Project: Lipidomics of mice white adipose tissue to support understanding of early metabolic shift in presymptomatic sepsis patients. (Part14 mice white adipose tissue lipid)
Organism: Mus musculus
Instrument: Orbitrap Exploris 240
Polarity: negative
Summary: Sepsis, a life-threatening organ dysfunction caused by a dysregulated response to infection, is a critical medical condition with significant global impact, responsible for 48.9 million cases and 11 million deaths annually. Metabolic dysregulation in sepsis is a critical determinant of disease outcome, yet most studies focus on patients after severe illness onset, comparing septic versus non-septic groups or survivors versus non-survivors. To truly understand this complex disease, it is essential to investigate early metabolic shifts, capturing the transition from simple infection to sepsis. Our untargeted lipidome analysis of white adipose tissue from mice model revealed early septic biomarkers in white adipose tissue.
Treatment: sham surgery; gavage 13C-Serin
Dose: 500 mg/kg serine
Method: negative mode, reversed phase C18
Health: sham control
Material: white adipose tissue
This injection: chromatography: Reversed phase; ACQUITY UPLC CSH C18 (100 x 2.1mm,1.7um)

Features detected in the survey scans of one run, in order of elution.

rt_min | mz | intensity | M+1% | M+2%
2.73 | 438.140 | 1.7e5 | 27 | 69
2.79 | 205.840 | 4.6e5 | - | -
2.79 | 419.180 | 4.6e5 | 26 | -
2.79 | 256.955 | 4.6e5 | - | -
2.80 | 670.028 | 1.0e6 | 53 | 72
2.80 | 651.104 | 8.3e5 | 53 | 37
2.80 | 219.845 | 7.0e5 | - | -
2.80 | 680.057 | 5.8e5 | 54 | 37
2.80 | 221.842 | 4.8e5 | - | -
2.80 | 660.000 | 4.0e5 | 48 | 96
2.83 | 207.837 | 4.9e5 | - | -
2.86 | 232.764 | 2.1e5 | - | -
2.88 | 769.995 | 9.5e5 | 63 | -
2.88 | 234.761 | 1.8e5 | - | -
2.89 | 771.992 | 1.3e6 | 45 | 45
2.89 | 794.029 | 8.2e5 | - | -
2.89 | 730.119 | 5.6e5 | - | -
2.89 | 742.051 | 5.5e5 | - | -
2.89 | 732.023 | 5.0e5 | 69 | -
2.89 | 758.026 | 4.8e5 | - | -
2.89 | 769.128 | 4.4e5 | - | -
2.89 | 743.052 | 4.2e5 | - | -
2.89 | 759.022 | 4.1e5 | 74 | -
2.89 | 793.110 | 3.6e5 | - | -
2.89 | 697.127 | 3.5e5 | - | -
2.89 | 255.770 | 2.9e5 | - | -
2.89 | 753.081 | 2.7e5 | - | -
2.90 | 822.063 | 4.7e5 | 62 | -
2.90 | 758.073 | 3.8e5 | - | -
2.90 | 689.138 | 3.5e5 | - | -
2.90 | 776.105 | 3.3e5 | - | -
2.90 | 700.050 | 2.1e5 | - | -
2.90 | 1306.205 | 2.0e5 | - | -
2.91 | 224.027 | 1.0e6 | - | -
2.91 | 1278.223 | 9.0e5 | 41 | -
2.91 | 804.058 | 5.8e5 | 66 | 52
2.91 | 636.151 | 5.2e5 | - | -
2.91 | 1270.229 | 4.4e5 | 86 | -
2.91 | 637.149 | 3.7e5 | - | -
2.91 | 767.153 | 2.4e5 | - | -
2.91 | 700.124 | 2.2e5 | - | -
2.91 | 570.847 | 2.2e5 | - | -
2.91 | 508.876 | 2.1e5 | - | -
2.91 | 1332.206 | 1.8e5 | - | -
2.92 | 299.043 | 9.2e5 | - | -
2.92 | 635.150 | 7.4e5 | - | -
2.92 | 317.072 | 6.2e5 | - | -
2.92 | 203.074 | 6.0e5 | - | -
2.92 | 709.078 | 4.9e5 | 55 | -
2.92 | 738.080 | 4.9e5 | 74 | 47
2.92 | 433.102 | 4.5e5 | - | -
2.92 | 201.071 | 4.4e5 | - | -
2.92 | 741.012 | 3.7e5 | 38 | -
2.92 | 812.034 | 3.6e5 | - | -
2.92 | 359.083 | 3.6e5 | - | -
2.92 | 634.154 | 3.5e5 | - | -
2.92 | 315.058 | 3.4e5 | - | -
2.92 | 502.859 | 3.3e5 | - | -
2.92 | 775.987 | 2.8e5 | - | -
2.92 | 716.156 | 2.8e5 | - | -
2.92 | 698.127 | 2.5e5 | - | -
2.92 | 741.134 | 2.4e5 | - | -
2.92 | 884.034 | 2.0e5 | - | -
2.93 | 225.025 | 7.1e5 | - | -
2.93 | 680.158 | 5.9e5 | - | -
2.93 | 672.149 | 3.9e5 | - | -
2.93 | 699.049 | 3.5e5 | - | -
2.93 | 794.109 | 3.1e5 | - | -
2.93 | 227.493 | 2.9e5 | - | -
2.93 | 755.036 | 2.3e5 | - | -
2.93 | 691.134 | 1.9e5 | - | -
2.94 | 796.028 | 6.8e5 | 55 | -
2.94 | 757.025 | 5.2e5 | - | -
2.94 | 742.135 | 2.2e5 | - | -
2.95 | 795.031 | 5.3e5 | - | -
2.95 | 699.124 | 3.4e5 | - | -
2.95 | 774.989 | 3.2e5 | - | -
2.95 | 777.104 | 2.8e5 | - | -
2.95 | 581.140 | 2.3e5 | - | -
2.95 | 824.063 | 1.8e5 | - | -
2.96 | 775.104 | 5.2e5 | - | -
2.96 | 767.052 | 2.4e5 | 73 | -
2.98 | 752.081 | 3.4e5 | - | -
2.98 | 992.421 | 2.5e5 | 98 | -
2.98 | 771.064 | 1.6e5 | - | -
2.99 | 954.281 | 7.0e5 | 77 | 66
2.99 | 655.068 | 4.9e5 | 52 | 40
2.99 | 964.310 | 4.3e5 | 77 | 56
2.99 | 935.357 | 2.7e5 | 90 | 80
2.99 | 729.996 | 1.6e5 | - | -
3.00 | 518.143 | 1.1e6 | 22 | 94
3.00 | 745.115 | 9.1e5 | 73 | 50
3.00 | 570.210 | 3.6e5 | 24 | -
3.00 | 522.136 | 2.8e5 | - | -
3.00 | 505.172 | 2.5e5 | - | -
3.00 | 521.083 | 1.9e5 | 54 | -
3.00 | 434.872 | 1.9e5 | - | -
3.00 | 365.884 | 1.8e5 | - | -
3.01 | 486.159 | 5.1e5 | 27 | -
3.01 | 445.275 | 5.0e5 | 26 | -
